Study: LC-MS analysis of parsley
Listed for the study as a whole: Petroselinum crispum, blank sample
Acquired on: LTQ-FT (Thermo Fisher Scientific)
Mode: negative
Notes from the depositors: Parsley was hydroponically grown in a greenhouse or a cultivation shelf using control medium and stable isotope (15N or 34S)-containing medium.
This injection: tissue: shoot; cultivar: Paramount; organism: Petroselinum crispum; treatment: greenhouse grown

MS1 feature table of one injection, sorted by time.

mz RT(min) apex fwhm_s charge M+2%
566.346 89.97 8.5e4 75 1 -
506.326 89.97 1.2e4 94 - -
380.977 90.28 1.8e4 131 1 -
593.273 90.59 1.0e4 94 1 -
483.273 90.90 2.9e4 206 1 -
947.520 90.90 1.5e4 75 - -
665.388 91.53 6.2e3 151 - -
769.437 91.84 6.1e3 169 - -
915.494 92.15 1.2e5 75 1 18
869.490 92.15 1.0e5 75 1 16
685.377 92.15 1.6e4 113 - -
905.464 92.15 1.1e4 75 - -
933.502 92.15 6.8e3 75 - -
711.396 92.46 3.4e4 57 - -
881.490 92.78 6.5e3 57 - -
709.416 93.41 1.2e4 57 - -
872.528 93.41 1.1e4 113 1 -
865.499 93.41 5.5e3 113 - -
738.506 93.73 1.1e4 676 1 -
757.437 94.04 1.1e5 56 1 -
784.449 94.66 5.7e3 112 - -
679.406 95.28 7.0e5 75 1 10
725.412 95.28 5.6e5 75 1 11
715.382 95.28 6.9e4 75 - -
249.186 95.28 1.8e4 75 - -
211.134 95.28 1.5e4 75 - -
730.953 95.28 1.4e4 836 1 -
480.309 95.59 1.7e4 56 - -
713.413 96.21 9.6e3 75 - -
871.507 96.83 8.6e3 75 - -
917.511 96.83 8.4e3 75 - -
813.458 96.83 7.5e3 112 1 -
425.327 96.83 6.5e3 149 - -
845.482 97.76 7.7e4 111 1 -
660.424 97.76 2.1e4 74 - -
1011.548 97.76 7.8e3 111 - -
369.301 98.07 9.7e3 56 - -
823.484 98.38 3.1e4 93 1 -
777.479 98.38 1.8e4 111 - -
1088.794 98.69 5.1e4 74 1 -
804.504 98.69 3.9e4 74 1 -
1078.764 98.69 2.2e4 111 - -
854.484 98.69 1.4e4 130 - -
413.328 99.31 6.3e3 221 - -
919.520 99.61 1.4e5 148 1 22
681.421 99.61 6.7e4 55 1 -
661.411 99.61 2.6e4 75 1 -
631.400 99.61 5.2e3 111 - -
447.252 100.24 1.2e5 277 1 3
821.470 100.24 1.1e5 93 1 18
279.233 100.24 2.8e4 315 - -
383.317 100.24 1.2e4 56 - -
339.291 100.24 1.0e4 56 - -
780.949 100.24 1.0e4 781 - -
599.413 100.24 7.2e3 111 - -
830.945 100.24 6.6e3 671 - -
441.361 100.24 5.3e3 202 - -
707.438 100.55 1.8e5 73 - -
677.405 100.55 6.7e4 74 - -
685.481 100.55 5.3e4 498 1 -
649.141 100.55 3.2e4 147 1 10
741.470 100.55 2.8e4 389 1 -
341.109 100.55 2.1e4 147 - -
794.948 100.55 1.5e4 238 - -
325.184 100.55 1.3e4 147 - -
844.949 100.55 1.2e4 312 - -
667.375 100.55 1.1e4 56 - -
711.495 100.55 7.4e3 424 - -
712.501 100.55 5.9e3 129 - -
679.148 100.55 5.8e3 111 - -
517.260 100.85 7.9e3 146 - -
591.573 100.85 5.4e3 202 - -
181.072 101.16 6.8e3 165 - -
539.392 101.16 6.6e3 184 - -
744.942 101.16 5.9e3 129 - -
467.231 101.46 1.1e4 294 - -
423.348 101.46 1.0e4 128 - -
1094.916 101.46 8.3e3 275 - -
855.527 101.46 6.1e3 184 - -
345.156 101.46 5.8e3 91 - -
507.478 101.46 5.4e3 184 - -
569.442 101.46 5.4e3 164 - -
395.317 101.46 5.1e3 367 - -
285.029 101.46 5.1e3 147 - -
407.266 101.77 6.3e4 274 1 -
409.333 101.77 3.0e4 128 - -
519.337 101.77 2.8e4 293 1 -
804.507 101.77 2.4e4 165 1 -
689.581 101.77 2.3e4 237 - -
463.274 101.77 1.9e4 293 1 -
339.200 101.77 1.6e4 146 - -
477.327 101.77 1.6e4 237 - -
1089.810 101.77 1.4e4 184 1 -
397.332 101.77 1.2e4 146 - -
411.349 101.77 1.2e4 91 - -
299.259 101.77 1.2e4 220 - -
297.244 101.77 1.1e4 166 - -
453.361 101.77 9.6e3 201 - -
473.282 101.77 8.5e3 293 - -
511.402 101.77 8.5e3 219 - -
